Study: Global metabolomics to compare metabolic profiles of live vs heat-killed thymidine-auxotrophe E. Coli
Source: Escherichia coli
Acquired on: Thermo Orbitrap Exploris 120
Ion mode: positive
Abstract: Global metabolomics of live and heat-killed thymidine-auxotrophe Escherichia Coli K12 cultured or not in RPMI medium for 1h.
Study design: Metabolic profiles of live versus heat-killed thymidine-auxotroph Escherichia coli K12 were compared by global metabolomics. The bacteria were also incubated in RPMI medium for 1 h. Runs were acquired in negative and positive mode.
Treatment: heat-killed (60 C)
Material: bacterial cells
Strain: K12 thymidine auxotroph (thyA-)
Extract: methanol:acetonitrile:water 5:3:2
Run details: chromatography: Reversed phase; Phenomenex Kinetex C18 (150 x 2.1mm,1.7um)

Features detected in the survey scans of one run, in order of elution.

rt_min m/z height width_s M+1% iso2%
1.36 82.065 3.5e4 45 - -
1.36 158.003 2.8e5 13 - -
1.37 87.004 2.7e5 45 - -
1.37 77.999 1.9e5 2 - -
1.37 111.020 7.7e5 2 - -
1.37 100.510 4.2e5 1 - -
1.37 110.542 7.8e4 56 - -
1.38 202.078 8.4e5 1 - -
1.38 141.114 5.4e5 1 - -
1.38 154.990 3.4e5 2 - -
1.38 102.034 4.1e5 1 - -
1.38 79.018 4.1e5 39 - -
1.38 105.016 4.7e4 39 - -
1.38 115.075 3.4e4 15 - -
1.39 68.993 8.8e4 2 - -
1.39 150.014 3.5e4 57 - -
1.39 70.013 3.2e5 35 - -
1.39 176.972 3.1e5 2 4 -
1.40 99.531 2.7e5 7 - -
1.40 77.999 1.9e5 2 - -
1.40 73.532 1.1e5 21 - -
1.40 112.520 3.6e4 5 - -
1.40 182.985 8.2e5 9 - -
1.40 141.959 7.4e5 5 3 -
1.40 176.972 2.8e5 2 4 -
1.42 154.990 3.2e5 2 - -
1.43 82.537 5.4e5 22 - -
1.43 184.986 1.8e5 13 - -
1.43 417.803 3.3e4 3 - -
1.44 224.076 4.8e4 42 - -
1.44 158.003 2.2e5 1 - -
1.44 68.993 9.1e4 3 - -
1.45 100.076 1.7e5 32 - -
1.45 102.034 4.4e5 3 - -
1.45 154.990 3.5e5 4 - -
1.45 159.969 3.3e5 3 - -
1.45 77.999 2.0e5 3 - -
1.46 81.521 6.6e5 2 - -
1.47 201.973 3.5e4 56 - -
1.47 111.020 7.2e5 8 - -
